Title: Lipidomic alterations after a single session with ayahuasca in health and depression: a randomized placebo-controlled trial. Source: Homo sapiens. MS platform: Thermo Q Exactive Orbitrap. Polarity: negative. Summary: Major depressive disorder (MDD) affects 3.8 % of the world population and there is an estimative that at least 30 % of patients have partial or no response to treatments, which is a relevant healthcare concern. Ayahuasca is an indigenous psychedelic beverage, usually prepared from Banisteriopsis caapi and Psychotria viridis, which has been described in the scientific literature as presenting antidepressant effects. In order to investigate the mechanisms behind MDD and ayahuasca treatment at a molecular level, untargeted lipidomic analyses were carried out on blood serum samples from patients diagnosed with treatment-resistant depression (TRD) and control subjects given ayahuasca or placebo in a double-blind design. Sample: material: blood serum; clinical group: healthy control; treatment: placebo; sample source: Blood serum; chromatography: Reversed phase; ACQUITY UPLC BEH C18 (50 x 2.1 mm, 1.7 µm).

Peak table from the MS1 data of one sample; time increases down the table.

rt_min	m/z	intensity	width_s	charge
0.77	350.7760	1.3e5	4	-
0.77	275.0563	1.3e5	3	-
0.77	254.9494	1.2e5	8	-
0.77	357.0075	1.2e5	6	-
0.77	415.2339	1.2e5	3	-
0.77	287.1136	1.1e5	9	-
0.77	182.0459	9.2e4	6	-
0.77	401.0877	9.1e4	4	-
0.77	503.0304	8.4e4	7	-
0.78	282.9481	3.8e5	8	-
0.78	171.0664	3.5e5	5	-
0.78	468.9266	3.1e5	4	-
0.78	246.9054	3.0e5	4	-
0.78	244.9082	2.9e5	4	-
0.78	519.2401	2.4e5	7	-
0.78	227.0926	2.3e5	4	-
0.78	259.1188	2.3e5	4	-
0.78	201.0768	2.3e5	12	-
0.78	143.0349	2.3e5	4	-
0.78	258.9038	2.0e5	5	-
0.78	203.0925	1.8e5	8	-
0.78	257.1036	1.8e5	5	-
0.78	426.8530	1.7e5	5	-
0.78	220.9413	1.7e5	4	-
0.78	257.1396	1.6e5	8	-
0.78	175.0611	1.5e5	4	-
0.78	203.0562	1.5e5	5	-
0.78	273.1347	1.4e5	12	-
0.78	213.0770	1.3e5	4	-
0.78	219.0874	1.3e5	5	-
0.78	202.9971	1.2e5	9	-
0.78	303.1450	1.1e5	4	-
0.78	229.1444	1.0e5	15	-
0.78	217.1081	9.7e4	20	-
0.78	401.2176	9.7e4	9	-
0.78	113.0609	8.8e4	88	-
0.79	444.8637	3.9e5	3	-
0.79	424.8562	3.3e5	6	-
0.79	369.1742	2.3e5	7	-
0.79	430.8347	2.1e5	3	-
